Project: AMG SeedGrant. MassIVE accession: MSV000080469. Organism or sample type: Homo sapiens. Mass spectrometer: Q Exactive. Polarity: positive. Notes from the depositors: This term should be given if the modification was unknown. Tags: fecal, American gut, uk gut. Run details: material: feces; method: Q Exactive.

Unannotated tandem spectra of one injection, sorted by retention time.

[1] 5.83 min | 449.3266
	431.3163  195
	414.3090  48
	413.3051  999
	395.2945  753
	389.2661  85
	377.2856  40
	372.2617  36
	371.2574  241
	353.2474  31
	351.2141  269
	326.2585  18
	325.2524  95
	298.1375  49
	297.1329  37
	287.2027  16
	280.1263  30
	279.2111  29
	253.1946  92
	239.1806  30
	233.1540  34
	231.1748  38
	213.1636  41
	183.1742  144
	159.1173  16
	147.1172  31
	145.1014  17
	143.1070  45
	134.0682  54
	133.0648  113
	123.1179  16
	109.1019  32
	99.0810  26
	98.9845  69
	97.1019  39
	95.0862  39
	81.0707  37

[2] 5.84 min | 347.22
	347.2212  999
	329.2108  714
	319.1905  104
	311.2000  307
	301.2158  57
	301.1798  41
	296.1743  34
	293.1884  42
	283.2051  46
	231.1378  63
	219.1375  23
	217.1219  147
	205.1221  160
	203.1065  487
	201.1269  28
	199.1114  89
	191.1063  69
	189.1264  33
	189.0911  63
	177.1273  148
	177.0911  93
	175.1117  74
	165.0909  847
	163.1110  25
	159.1167  53
	153.1271  31
	151.0753  28
	149.1326  37
	149.0962  64
	147.1168  36
	135.1169  50
	121.1012  23
	107.0862  38
	95.0858  36
	93.0703  30
	81.0704  35

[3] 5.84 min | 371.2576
	371.2576  733
	353.2470  280
	335.2363  130
	325.2522  999
	317.2259  23
	307.2415  123
	295.2052  11
	293.1893  11
	283.2050  14
	277.1944  12
	271.1688  11
	265.1944  13
	257.1535  13
	245.1532  20
	243.1376  30
	229.1585  22
	225.1637  14
	213.1636  38
	211.1479  41
	201.1638  11
	199.1479  47
	197.1323  25
	185.1323  14
	173.1324  15
	165.1273  69
	161.1323  46
	159.1168  29
	157.1008  11
	147.1167  306
	145.1010  123
	133.1010  20
	119.0856  19
	109.1014  12
	107.0857  18
	105.0701  16
	95.0860  12

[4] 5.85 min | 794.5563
	406.2948  626
	389.2684  999
	371.2578  807
	353.2471  65
	335.2363  16
	325.2522  156

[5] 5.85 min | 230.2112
	230.2113  999
	212.2007  280
	202.2164  765
	184.2058  47
	90.0551  8
	86.0605  8
	85.1018  14

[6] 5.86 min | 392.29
	374.2701  999
	372.2610  79
	356.2640  669
	354.2508  73
	338.2531  235
	336.2400  43
	328.2626  342
	327.2590  47
	326.2555  188
	320.2436  49
	310.2605  366
	308.2453  23
	280.1620  11
	228.1459  17
	216.1828  15
	214.1667  23
	200.1516  25
	195.1746  19
	177.1633  21
	168.0371  65
	167.0339  151
	162.1357  21
	161.1322  19
	150.0266  299
	149.1331  22
	149.1228  17
	149.0233  643
	148.1199  58
	147.1167  47
	146.1047  35
	145.1013  51
	135.1168  18
	121.1014  19
	109.1012  22
	95.0860  26
	81.0704  18

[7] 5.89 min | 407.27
	390.2715  646
	389.2674  16
	372.2611  999
	371.2574  20
	354.2503  187
	336.2399  70
	326.2555  306
	325.2526  17
	318.2303  13
	308.2444  21
	148.1202  17
	147.1166  17

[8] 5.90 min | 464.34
	464.3379  249
	447.3095  152
	429.2996  651
	411.2890  999
	393.2784  145
	383.2936  12
	375.2668  22
	365.2838  15
	341.2456  16
	295.2051  33
	285.1843  32
	269.1898  29
	267.1728  19
	251.1791  25
	229.1586  29
	147.1167  16
	143.1065  20
	125.0971  11
	109.1013  12
	97.1016  24

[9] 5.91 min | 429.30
	429.3001  236
	411.2889  999
	408.2424  11
	393.2780  140
	383.2934  13
	375.2706  17
	365.2838  16
	357.2764  12
	341.2465  41
	295.2058  21
	289.2166  12
	285.1846  21
	269.1897  48
	267.1738  20
	251.1795  32
	159.1165  11
	157.1011  13
	147.1167  11
	145.1012  11
	143.1066  22
	133.0649  11
	119.0857  15
	109.1016  29
	107.0856  16
	97.1016  30
	95.0860  12
	81.0705  12

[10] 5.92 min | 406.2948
	406.2950  173
	389.2683  795
	371.2577  999
	353.2471  215
	335.2363  104
	325.2523  351
	317.2261  10
	307.2420  19
	149.1325  61
	147.1169  32
	145.1014  18

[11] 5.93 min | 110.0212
	96.0097  130
	90.9481  39
	87.0046  999
	77.9993  61

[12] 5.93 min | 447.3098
	429.3000  234
	424.1189  14
	411.2890  999
	393.2787  168
	383.2936  13
	375.2692  21
	365.2818  16
	341.2463  54
	295.2057  49
	285.1849  20
	269.1902  52
	267.1744  35
	251.1794  37
	229.1591  40
	169.1009  14
	165.0910  18
	159.1167  16
	143.1066  32
	125.0961  13
	109.1018  25
	107.0861  13
	97.1016  44

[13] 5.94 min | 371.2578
	371.2578  824
	353.2469  344
	335.2364  177
	325.2522  999
	317.2249  30
	307.2412  101
	295.2057  17
	283.2065  17
	268.2626  21
	245.1531  19
	243.1369  24
	229.1583  29
	227.1417  17
	225.1638  10
	213.1636  29
	211.1485  43
	199.1478  47
	197.1319  26
	173.1326  16
	165.1273  56
	161.1326  47
	159.1166  25
	147.1167  308
	145.1011  126
	133.1011  20
	133.0854  19
	109.1014  11
	107.0858  26
	105.0701  20

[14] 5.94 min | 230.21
	230.2112  648
	212.2007  363
	202.2164  999
	184.2059  37

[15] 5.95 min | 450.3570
	450.3570  338
	433.3308  999
	415.3204  586
	414.3065  11
	397.3100  445
	379.2993  215
	361.2894  25
	297.2212  21
	287.1999  43
	285.1846  153
	271.2052  27
	271.1703  12
	269.1889  44
	267.1757  10
	257.1751  21
	229.1586  29
	217.1585  11
	214.0529  51
	163.1486  11
	149.1327  21
	115.0756  12
	109.1014  50
	95.0863  21
	81.0707  29

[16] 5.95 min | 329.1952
	269.1740  13
	209.1539  19
	167.1430  27
	149.1324  999
	121.1013  127
	107.0858  305
	105.0701  11
	95.0860  15
	93.0703  164
	83.0861  18
	81.0704  34
	79.0548  69

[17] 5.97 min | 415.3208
	415.3211  653
	397.3102  439
	379.2997  234
	361.2925  30
	297.2212  31
	287.2004  47
	285.1845  166
	271.2057  86
	269.1897  67
	231.1747  36
	229.1579  35
	219.1738  35
	203.1791  23
	199.1479  22
	177.1121  27
	175.1479  52
	163.1482  23
	161.1325  25
	159.1169  26
	149.1326  26
	147.1169  34
	135.1168  26
	135.0806  43
	133.1011  32
	133.0860  78
	133.0648  22
	127.1119  29
	125.0962  46
	123.1170  28
	121.1013  24
	119.0857  999
	109.1014  119
	107.0857  35
	95.0859  46
	89.0602  71
	81.0704  60

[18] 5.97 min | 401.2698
	401.2670  945
	383.2564  857
	365.2467  970
	355.2625  999
	347.2357  238
	337.2525  469
	319.2397  173
	301.2157  199
	283.2051  126
	259.1688  104
	245.1532  91
	221.1535  183
	219.1376  128
	207.1373  200
	205.1227  151
	195.1376  271
	193.1222  245
	189.1272  93
	177.1272  140
	175.1480  122
	175.1120  94
	173.1324  143
	161.1324  334
	159.1164  224
	149.1322  127
	147.1166  321
	145.1009  130
	135.1171  171
	133.1014  176
	121.1014  194
	119.0855  132
	107.0857  133
	105.0702  107
	95.0859  133
	93.0703  117
	81.0704  108

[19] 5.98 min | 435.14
	430.1344  410
	417.3119  53
	412.1235  999
	407.1182  364
	399.3252  26
	394.1112  68
	389.1069  185
	371.0969  20
	369.0806  81
	367.0662  20
	353.0867  20
	169.0254  12
	98.9846  270
	95.0860  21

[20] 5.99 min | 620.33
	620.3304  248
	603.3038  459
	585.2962  39
	522.3632  31
	463.1478  275
	445.1375  52
	440.3576  44
	423.3314  504
	401.1127  21
	379.3044  118
	357.0845  228
	339.0744  59
	313.0579  102
	283.1749  187
	273.2418  229
	269.0332  67
	251.0204  61
	239.1491  110
	229.2162  428
	225.0062  999
	221.1373  21
	206.9956  210
	195.1227  45
	185.1905  100
	177.1120  208
	151.0967  33
	145.0495  329
	143.0339  460
	141.1637  77
	133.0860  467
	117.0912  81
	99.1172  63
	99.0446  37
	89.0602  769
	87.0448  42
	85.1018  271

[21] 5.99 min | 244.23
	244.2270  874
	226.2163  151
	202.2165  999
	184.2058  120
	184.1700  18
	87.0446  64
	83.0860  28

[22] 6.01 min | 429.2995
	411.2877  999
	393.2758  233
	375.2864  108
	357.2805  94
	341.2498  33
	323.2591  52
	295.2054  43
	271.2068  42
	269.1902  29
	249.1847  264
	231.1743  90
	213.1627  33
	212.2224  29
	209.1560  37
	203.1798  37
	201.1645  38
	189.1630  41
	175.1486  31
	165.0918  38
	161.1332  44
	151.0756  40
	149.1329  44
	147.1169  51
	135.1167  41
	133.1019  36
	133.0863  41
	133.0651  114
	123.1174  96
	121.1018  52
	119.0859  45
	109.1019  149
	107.0861  51
	105.0709  36
	95.0864  131
	83.0861  34
	81.0705  56

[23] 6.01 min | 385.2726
	385.2738  999
	367.2632  596
	367.2263  36
	349.2505  166
	344.1348  56
	313.2173  28
	311.1979  30
	279.2304  50
	271.2053  54
	265.1795  30
	261.1852  84
	257.1895  28
	243.1741  136
	231.1740  66
	229.1585  78
	225.1649  31
	211.1478  32
	207.1382  200
	205.1591  106
	193.1223  28
	187.1481  64
	181.1228  27
	173.1329  75
	171.1166  33
	161.1326  61
	159.1173  34
	147.1169  87
	145.1020  43
	145.0612  69
	137.0960  31
	135.1172  57
	131.0857  61
	121.1015  60
	119.0858  60
	107.0857  58
	95.0862  31

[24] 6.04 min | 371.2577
	371.2578  809
	353.2470  370
	335.2365  163
	325.2522  999
	317.2256  34
	307.2415  108
	283.2051  16
	265.1950  14
	257.1530  13
	245.1544  22
	243.1371  32
	229.1577  28
	227.1425  15
	213.1643  26
	211.1479  41
	199.1480  40
	197.1327  22
	185.1324  17
	177.1129  18
	173.1321  15
	165.1273  65
	161.1324  37
	159.1169  30
	157.1008  13
	147.1167  271
	145.1011  105
	133.1006  21
	133.0857  44
	121.1010  17
	119.0860  19
	109.1015  15
	107.0858  29
	105.0703  14
	95.0857  23
	89.0602  46
	81.0704  13

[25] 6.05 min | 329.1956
	209.1532  25
	167.1433  31
	149.1324  999
	121.1013  130
	109.1013  15
	107.0858  295
	95.0859  27
	93.0703  158
	83.0862  21
	81.0704  41
	79.0548  79

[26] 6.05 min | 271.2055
	271.2053  999
	253.2154  14
	253.1946  350
	243.2106  21
	230.2110  33
	229.1942  22
	227.1792  28
	215.1426  12
	213.1632  65
	211.1472  13
	201.1637  29
	197.1324  27
	189.1273  84
	175.1479  89
	173.1325  12
	171.1163  57
	161.1322  109
	161.0956  26
	159.1167  37
	157.1016  21
	149.0960  13
	147.1167  249
	145.1007  40
	137.0963  30
	135.1168  83
	133.1009  21
	123.1174  11
	121.1014  58
	119.0856  48
	109.1014  53
	107.0857  39
	97.0651  103
	95.0860  41
	93.0705  24
	83.0860  13
	81.0704  35

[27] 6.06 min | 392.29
	392.2844  78
	374.2757  151
	357.2785  17
	356.2662  212
	351.1568  16
	338.2552  65
	328.2677  19
	320.2445  20
	310.2611  103
	280.1615  24
	269.2108  25
	195.1742  24
	177.1637  33
	168.0371  121
	167.0338  270
	150.0267  476
	149.0233  999
	145.1008  15
	121.1015  16
	113.1326  19
	109.1016  23

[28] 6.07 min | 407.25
	390.2717  696
	389.2678  71
	372.2611  999
	371.2575  98
	354.2503  201
	353.2468  112
	336.2398  84
	335.2360  21
	330.1986  115
	329.1944  17
	326.2559  341
	325.2518  34
	308.2450  26
	307.2411  18
	270.1767  29
	210.1566  19
	150.1358  192
	149.1324  150
	148.1205  18
	147.1169  30
	121.1013  27
	108.0891  23
	107.0858  31

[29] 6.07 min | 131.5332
	116.9726  70
	115.9644  290
	113.9640  45
	111.0206  15
	106.0153  57
	99.0139  12
	97.0100  759
	88.0047  999
	87.0046  48
	86.0970  133
	78.9995  37

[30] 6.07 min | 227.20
	227.2007  67
	209.1897  131
	191.1793  315
	191.1077  10
	171.1385  11
	167.1432  18
	163.1481  12
	155.1060  12
	153.1275  47
	151.1474  16
	149.1323  48
	141.0910  12
	139.1118  63
	135.1169  147
	129.0904  17
	125.0962  58
	123.1168  32
	121.1014  128
	115.0756  17
	113.0967  14
	111.1172  49
	111.0808  43
	109.1017  107
	107.0858  65
	101.0600  18
	99.0807  13
	97.1015  80
	97.0650  61
	95.0859  116
	93.0703  56
	85.1017  53
	85.0652  18
	83.0861  999
	81.0704  79
	79.0548  14

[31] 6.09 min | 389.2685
	389.2681  222
	371.2576  999
	353.2470  517
	335.2365  256
	325.2522  659
	317.2259  52
	307.2413  67
	301.2161  15
	295.2051  21
	283.2057  19
	277.1950  17
	245.1538  15
	243.1737  23
	243.1373  19
	241.1580  20
	231.1744  15
	229.1583  34
	227.1430  15
	225.1640  15
	213.1632  24
	211.1481  30
	199.1479  25
	197.1318  21
	191.1429  18
	181.1222  16
	173.1323  15
	165.1274  29
	163.1113  17
	161.1320  29
	159.1169  30
	147.1167  123
	145.1011  55
	133.1010  16
	119.0858  15
	109.1013  16
	107.0856  21

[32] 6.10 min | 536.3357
	536.3362  999
	525.5743  13
	518.3274  113
	501.3234  12
	490.3301  124
	447.3499  14
	371.2585  185
	353.2464  109
	343.2137  25
	335.2360  55
	325.2523  299
	307.2414  45
	277.1943  19
	266.3341  12
	262.7655  11
	199.1480  17
	187.1469  11
	175.1479  15
	166.0862  663
	157.8093  13
	147.1167  53
	145.1011  18
	138.8209  11
	135.1178  13
	133.0860  49
	120.0809  269
	114.8576  11
	102.0677  21
	95.0864  16
	89.0603  59
	87.0446  20
	85.0791  10
	84.0610  12
	81.0705  13

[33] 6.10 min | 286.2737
	286.2736  268
	268.2632  999
	226.2527  288
	212.2007  25
	198.1853  26
	97.1016  28
	83.0861  30

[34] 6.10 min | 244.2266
	244.2278  999
	241.8430  32
	227.2002  100
	226.2166  179
	226.1805  64
	205.7747  37
	202.2162  921
	190.1676  33
	184.2053  63
	184.1697  66
	124.1204  40
	123.1166  43
	87.0449  46
	83.0860  262
	81.0705  41

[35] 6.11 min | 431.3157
	431.3184  650
	413.3045  999
	395.2950  589
	390.2722  254
	377.2843  60
	372.2614  73
	367.3016  44
	354.2538  171
	336.2408  81
	335.8833  38
	285.1858  61
	251.2745  37
	231.1748  49
	216.1832  38
	213.1634  42
	207.1393  46
	181.1232  53
	165.1270  39
	165.0904  33
	159.1172  57
	135.1169  55
	133.1012  34
	133.0656  49
	121.1016  43
	117.9681  39
	109.1017  85
	107.0860  43
	97.0655  36
	95.0863  71
	95.0499  35
	89.0603  38
	85.0655  38
	81.0705  54

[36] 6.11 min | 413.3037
	413.3053  999
	395.2942  154
	377.2822  25
	353.2309  33
	315.2310  60
	293.2104  62
	269.1886  26
	251.2011  14
	233.1897  124
	231.1742  60
	215.1793  199
	187.1475  13
	181.1217  12
	175.1482  150
	173.1326  56
	167.1065  12
	163.1475  14
	163.1119  22
	161.1327  22
	159.1168  84
	147.1168  38
	145.1014  46
	135.1169  44
	133.1012  80
	131.0858  29
	125.0962  28
	121.1012  64
	119.0856  62
	109.1015  33
	107.0857  42
	105.0700  32
	99.0806  26
	95.0859  46
	93.0704  41
	85.0651  24
	81.0704  53

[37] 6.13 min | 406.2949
	406.2958  111
	389.2681  640
	371.2576  999
	353.2469  195
	335.2366  84
	329.1951  153
	325.2521  325
	307.2421  13
	269.1744  51
	209.1532  31
	167.1430  23
	165.1275  12
	149.1324  469
	147.1164  33
	145.1012  13
	121.1015  49
	107.0858  75
	93.0703  74
	81.0704  17
	79.0547  28

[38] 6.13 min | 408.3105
	408.3103  250
	373.2732  591
	355.2627  999
	337.2521  296
	319.2412  42
	313.2154  13
	285.2213  12
	255.1740  10
	227.1787  12
	213.1633  21
	159.1164  15

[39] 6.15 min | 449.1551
	449.1530  14
	444.1496  412
	431.3192  13
	426.1391  999
	421.1337  331
	413.3098  21
	408.1281  117
	403.1230  228
	395.2975  11
	385.1133  31
	383.0960  87
	381.0827  12
	329.2145  11
	281.1509  15
	252.2040  11
	183.1744  102
	165.1639  11
	109.1013  10
	98.9847  65
	95.0860  28
	81.0703  11

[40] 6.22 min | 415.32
	415.3211  378
	397.3104  391
	379.3015  33
	289.2159  38
	255.2114  16
	249.1843  52
	241.1950  18
	235.1689  38
	231.1735  33
	227.1789  24
	213.1634  30
	201.1647  22
	193.1585  29
	187.1479  18
	175.1480  999
	173.1324  19
	161.1326  33
	159.1168  32
	147.1167  72
	145.1008  29
	135.1167  18
	133.1011  117
	133.0862  42
	133.0650  56
	125.0958  15
	121.1012  36
	119.0856  284
	109.1014  36
	107.0856  58
	105.0701  88
	97.1016  20
	95.0858  53
	93.0703  35
	91.0547  33
	89.0602  46
	81.0704  48
